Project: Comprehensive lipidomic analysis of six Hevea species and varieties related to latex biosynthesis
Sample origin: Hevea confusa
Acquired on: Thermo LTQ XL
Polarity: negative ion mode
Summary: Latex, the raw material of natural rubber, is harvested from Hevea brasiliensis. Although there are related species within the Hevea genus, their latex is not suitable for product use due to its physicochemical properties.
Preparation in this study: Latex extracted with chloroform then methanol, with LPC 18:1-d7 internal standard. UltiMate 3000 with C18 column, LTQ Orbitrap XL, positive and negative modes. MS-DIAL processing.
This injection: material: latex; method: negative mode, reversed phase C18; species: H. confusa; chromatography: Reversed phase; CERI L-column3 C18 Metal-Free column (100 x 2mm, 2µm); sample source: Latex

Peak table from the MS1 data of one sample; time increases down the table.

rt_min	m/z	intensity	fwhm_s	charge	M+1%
30.87	852.2	1.9e3	41	-	-
30.93	686.2	2.2e3	116	-	-
30.93	251.2	1.5e3	41	-	-
31.17	250.2	2.3e3	22	-	-
31.22	384.9	2.9e3	18	-	-
31.25	316.9	5.4e3	23	-	-
31.38	229.9	4.7e3	8	-	-
31.42	543.1	4.1e3	173	-	-
31.44	249.1	1.1e4	3	-	-
31.45	1190.6	2.0e3	8	-	-
31.47	881.2	3.6e3	16	-	-
31.53	1262.7	2.0e3	17	-	-
31.55	1146.0	2.4e3	5	-	-
31.58	249.1	1.3e4	14	1	23
31.63	593.2	5.6e3	13	-	-
31.63	425.1	2.8e3	8	-	-
31.68	642.1	4.3e3	95	-	-
31.68	502.1	3.2e3	30	-	-
31.70	713.2	3.2e3	23	-	-
31.73	594.2	3.3e3	7	-	-
31.74	1106.1	3.2e3	815	-	-
31.80	249.1	1.3e4	11	1	17
31.82	233.2	6.2e3	8	-	-
31.84	594.2	2.4e3	3	-	-
31.84	1163.1	1.8e3	4	-	-
31.85	641.1	8.0e3	24	-	-
31.85	699.5	2.7e3	4	-	-
31.94	316.9	3.0e3	26	-	-
32.01	1146.0	2.4e3	21	-	-
32.09	425.1	2.1e3	5	-	-
32.10	641.1	8.4e3	13	-	-
32.12	1262.7	2.4e3	31	-	-
32.18	501.1	6.9e3	22	-	-
32.18	699.5	2.5e3	10	-	-
32.26	233.2	6.6e3	50	-	-
32.27	249.1	1.0e4	7	-	-
32.34	880.4	2.1e3	14	-	-
32.41	1146.0	2.6e3	12	-	-
32.43	215.0	2.1e3	7	-	-
32.50	501.1	6.0e3	26	-	-
32.50	1262.7	2.4e3	21	-	-
32.56	249.1	1.4e4	7	1	20
32.56	1129.3	7.7e3	126	-	-
32.60	543.1	6.4e3	59	-	-
32.60	1190.6	2.6e3	12	-	-
32.67	425.1	2.0e3	4	-	-
32.70	242.9	3.7e3	33	-	-
32.71	250.2	3.0e3	6	-	-
32.88	641.1	1.3e4	86	-	-
32.96	304.9	1.0e4	29	-	-
32.96	242.9	2.6e3	19	-	-
32.97	1262.7	2.4e3	18	-	-
32.98	233.2	6.2e3	18	-	-
32.98	1146.0	2.6e3	35	-	-
32.98	544.1	2.2e3	12	-	-
33.00	249.1	1.3e4	43	-	-
33.02	1190.6	2.4e3	10	-	-
33.03	250.1	2.6e3	27	-	-
33.07	214.9	1.4e3	5	-	-
33.11	321.9	2.2e3	7	-	-
33.26	233.2	6.0e3	26	-	-
33.30	543.1	7.2e3	39	-	-
33.33	304.9	8.0e3	27	-	-
33.51	880.4	2.6e3	12	-	-
33.51	1190.6	2.1e3	13	-	-
33.53	1129.3	7.4e3	60	-	-
33.57	214.8	1.6e3	5	-	-
33.62	1262.7	2.7e3	32	-	-
33.64	249.1	1.4e4	25	-	-
33.78	250.1	2.7e3	6	-	-
33.85	233.2	6.9e3	42	-	-
33.88	543.1	5.9e3	8	1	49
33.89	249.1	1.2e4	8	-	-
33.98	543.1	7.7e3	13	-	-
34.02	1146.0	3.1e3	47	-	-
34.04	1129.3	6.9e3	30	-	-
34.09	211.0	2.6e3	10	-	-
34.32	543.1	7.3e3	15	-	-
34.44	501.1	3.3e3	52	-	-
34.44	544.0	2.0e3	9	-	-
34.45	249.1	1.4e4	31	-	-
34.49	250.2	2.3e3	18	-	-
34.60	250.2	2.6e3	9	-	-
34.63	233.2	6.2e3	18	-	-
34.73	880.4	2.1e3	9	-	-
34.86	543.1	9.1e3	29	-	-
